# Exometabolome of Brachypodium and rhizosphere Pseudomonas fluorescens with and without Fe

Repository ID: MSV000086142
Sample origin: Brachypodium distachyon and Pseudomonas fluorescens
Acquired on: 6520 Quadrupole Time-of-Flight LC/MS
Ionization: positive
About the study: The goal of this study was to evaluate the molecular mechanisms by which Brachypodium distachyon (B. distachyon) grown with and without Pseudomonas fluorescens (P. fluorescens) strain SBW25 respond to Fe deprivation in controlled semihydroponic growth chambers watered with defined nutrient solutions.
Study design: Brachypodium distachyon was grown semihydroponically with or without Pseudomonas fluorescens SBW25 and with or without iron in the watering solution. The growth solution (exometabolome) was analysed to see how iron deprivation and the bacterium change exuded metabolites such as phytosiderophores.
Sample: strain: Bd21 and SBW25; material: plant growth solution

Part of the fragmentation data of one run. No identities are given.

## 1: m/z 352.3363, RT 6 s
59.0309=100
59.0633=6
61.0093=9
73.0465=29
77.0419=26
85.0451=26
97.1004=16
99.0620=18
108.0866=6
139.0721=9
178.1186=5
207.0765=7
217.9882=7
270.0045=5

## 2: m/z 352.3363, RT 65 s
57.0693=9
59.0303=100
74.0494=10
75.0254=10
76.0244=19
77.0413=10
85.0441=10
87.0617=14
93.0361=17
97.0990=21
99.0618=19
101.0600=9
106.0726=11
125.1294=10
157.1375=10
180.1053=10
250.2554=10
295.1878=10

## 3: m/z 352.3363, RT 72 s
59.0302=100
59.0466=18
69.0668=11
73.0460=62
75.0255=31
77.0406=11
87.0642=10
89.0576=10
93.0346=10
99.0623=31
105.0714=10
117.0715=10
191.0684=10
199.1860=10
233.0966=10
298.8506=10
317.1721=10
332.8610=10

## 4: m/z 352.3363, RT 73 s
56.9638=11
59.0303=100
59.0525=5
61.0102=18
61.0274=27
62.0440=7
73.0452=58
74.0494=12
75.0263=11
77.0397=21
79.0210=12
83.0832=6
84.9588=12
99.0612=12
191.0421=4

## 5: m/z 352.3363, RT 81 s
55.0533=8
59.0312=100
59.0638=5
60.0315=15
73.0473=17
74.0481=4
75.0259=13
77.0393=5
95.0139=8
97.1018=8
132.9016=8
186.8814=8
192.8682=8
197.0756=8
214.8608=5

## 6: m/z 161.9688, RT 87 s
56.9638=6
75.9404=6
77.0067=6
81.9659=6
82.0133=100
82.0509=6
83.0163=12
84.0145=9
91.0555=6
100.0224=8
100.8621=6
101.0244=12
112.0041=6
118.0364=7
122.0562=5
130.9281=6
136.0028=7
136.0727=6

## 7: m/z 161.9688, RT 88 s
56.9635=100
96.9335=52

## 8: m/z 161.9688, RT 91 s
56.9632=100
80.9671=41
81.1036=26
107.0733=45
107.1171=6

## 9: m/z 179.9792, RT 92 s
58.9596=12
59.9969=9
60.9555=4
71.0933=10
82.0128=100
82.0514=5
84.0115=35
100.0213=20
101.0267=13
102.0246=12
102.9424=12
117.9498=10
119.9503=12
132.9651=12
136.9455=12
138.9548=15
161.9194=12

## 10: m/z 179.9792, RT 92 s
56.9640=100
56.9955=6
71.9493=19
82.0111=14
82.9631=18
102.9321=7
108.9614=18
114.9552=18
118.9472=18
120.9095=14
120.9817=6
134.9675=18
134.9974=20
158.9383=9

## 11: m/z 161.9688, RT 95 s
56.9637=100
56.9850=6
56.9967=4
66.9827=35
66.9983=4
71.9499=35
96.9417=34
100.0218=34
112.9220=37
114.9471=33
116.9513=34
116.9864=37
135.0006=34
135.0314=4

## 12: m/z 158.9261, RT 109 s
56.9639=100
56.9964=5
57.0305=6
58.9680=8
58.9965=8
60.9572=8
67.0026=9
69.9940=8
71.9517=8
79.9409=31
82.0123=9
86.9921=8
96.9443=21
100.9631=12
109.9898=8
112.9195=18
114.9528=8

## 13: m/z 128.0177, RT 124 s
55.9341=100
55.9665=5
55.9827=5
56.0502=49
56.0802=5
56.9633=96
56.9958=5
70.9785=95
71.9490=41
84.0776=11
89.1161=5

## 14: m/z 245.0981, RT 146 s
86.0610=90
86.0973=100
86.9936=82
87.0321=11
98.9741=90
145.8297=7
145.8460=6
145.9070=14
167.0164=85
171.8313=8
173.2100=18
175.9283=18
200.0772=66
200.1218=5
229.2338=28

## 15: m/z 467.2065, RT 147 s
87.0034=100
98.0572=90
102.9505=49
113.0684=88
127.0245=89
140.9870=93
143.0153=50
145.0063=96
185.0606=92
196.8553=93
226.9378=94
237.0976=44
261.8995=92
288.8918=38
306.8665=89
316.9807=93
334.9792=46
335.8387=90

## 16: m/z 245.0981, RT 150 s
71.0503=50
71.0839=6
78.9599=17
84.9587=51
98.0583=25
98.9724=16
127.0354=20
155.0190=100
155.0708=7
160.8964=53
163.0245=53
201.9854=55
209.0379=41
226.1527=19
230.0133=51

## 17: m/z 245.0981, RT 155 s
56.0475=13
56.9640=100
56.9950=6
70.0625=26
73.0273=28
82.9961=27
97.9667=27
98.0578=8
101.0363=21
122.9011=17
136.8390=5
157.0352=26
176.8993=12
198.9260=21
216.8225=26
218.9082=27

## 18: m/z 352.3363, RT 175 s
59.0304=100
62.9889=13
73.0448=16
77.0409=12
84.9581=25
85.0451=13
94.0132=13
101.0586=12
107.0496=12
108.0447=12
110.9742=12
115.0557=12
138.0157=12
164.0028=12
166.8954=12
208.8511=12
210.8262=12
216.8710=12

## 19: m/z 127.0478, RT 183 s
55.9338=97
57.9336=53
67.0416=100
67.0748=9
72.9371=95
72.9718=6

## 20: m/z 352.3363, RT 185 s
56.9652=6
59.0305=100
59.0630=6
60.0302=6
73.0468=17
74.0505=6
75.0259=17
98.9747=6
99.0421=6
106.0398=6
122.0297=6
133.0729=6
136.0728=6
136.9193=6
153.8942=6
174.0544=6
210.8477=6
283.0557=6

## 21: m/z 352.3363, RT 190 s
56.9641=12
59.0309=100
60.0310=11
71.0846=7
71.9504=7
73.0462=15
75.0253=12
77.0422=14
79.0188=9
84.0415=7
133.9852=7
152.0695=7
162.0550=7
163.0298=7
191.0270=7
196.8294=7
237.0141=7
277.8466=7

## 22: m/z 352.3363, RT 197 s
57.0694=11
59.0306=100
59.0628=4
68.9804=10
73.0441=5
74.0605=11
77.0395=11
85.0449=9
91.0557=10
123.0754=11
140.9458=6
146.0106=9
150.0525=10
154.8227=5
156.0156=8
203.0009=5
216.8963=11
317.3048=6

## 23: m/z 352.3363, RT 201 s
59.0298=100
60.0326=25
69.0681=24
71.0854=25
73.0456=75
75.0252=68
75.0416=33
79.0205=13
87.0594=13
98.1020=14
99.0596=21
116.0966=13
157.1360=14
177.0556=13
267.9724=13
288.8224=13
293.7879=13
311.3096=22

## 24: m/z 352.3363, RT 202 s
59.0301=100
69.0679=7
73.0464=24
74.0460=7
75.0250=7
77.0405=10
85.0446=7
95.0360=7
97.0439=7
112.0843=7
116.9309=7
120.0409=6
136.0723=15
195.8432=7
197.0274=4

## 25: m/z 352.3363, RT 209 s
57.0165=9
59.0301=100
59.0662=6
60.0324=14
61.0091=6
61.0261=7
61.0820=9
69.0693=8
73.0462=22
75.0255=16
76.0259=8
77.0410=16
97.0463=8
123.0775=5
289.8402=8

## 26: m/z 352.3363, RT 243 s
55.0539=21
59.0316=100
60.0328=22
73.0458=89
77.0431=21
87.0602=22
93.0355=39
110.9726=28
111.1141=35
113.0780=22
127.0951=21
130.9945=21
140.0403=21
190.9126=23
193.0142=22
227.0885=22
272.8255=21
311.3085=21

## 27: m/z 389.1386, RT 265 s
102.0540=9
109.0801=9
127.0224=9
141.0469=9
143.1216=10
149.0204=18
150.0228=7
167.0200=10
183.0745=10
185.0407=22
210.8459=9
230.0809=9
249.9854=7
274.0293=6
299.0815=10
327.1383=22
329.0798=10
389.1376=100

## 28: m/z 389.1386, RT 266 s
57.0711=18
69.9777=21
72.9584=45
109.0363=33
149.0194=100
152.8026=21
154.0614=43
175.0127=42
192.8516=30
212.8836=40
214.0040=44
250.8336=47
254.1556=25
261.8348=47
272.8604=47
292.7994=43
306.2109=25
339.0322=19

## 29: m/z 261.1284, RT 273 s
56.0480=38
93.9115=21
98.9736=17
117.1554=23
121.0255=12
140.9839=13
154.8125=13
164.9819=16
190.9092=15
200.8707=35
201.0032=31
205.1180=37
210.8228=24
210.8800=36
215.0773=39
216.9978=38
243.7329=17
261.1291=100

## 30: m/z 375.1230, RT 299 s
129.1005=4
130.0464=3
164.0083=1
212.9728=2
231.0807=5
274.0925=4
313.1218=17
314.0502=1
314.1239=7
315.0988=6
349.2637=1
357.1143=4
367.0651=3
375.1238=100
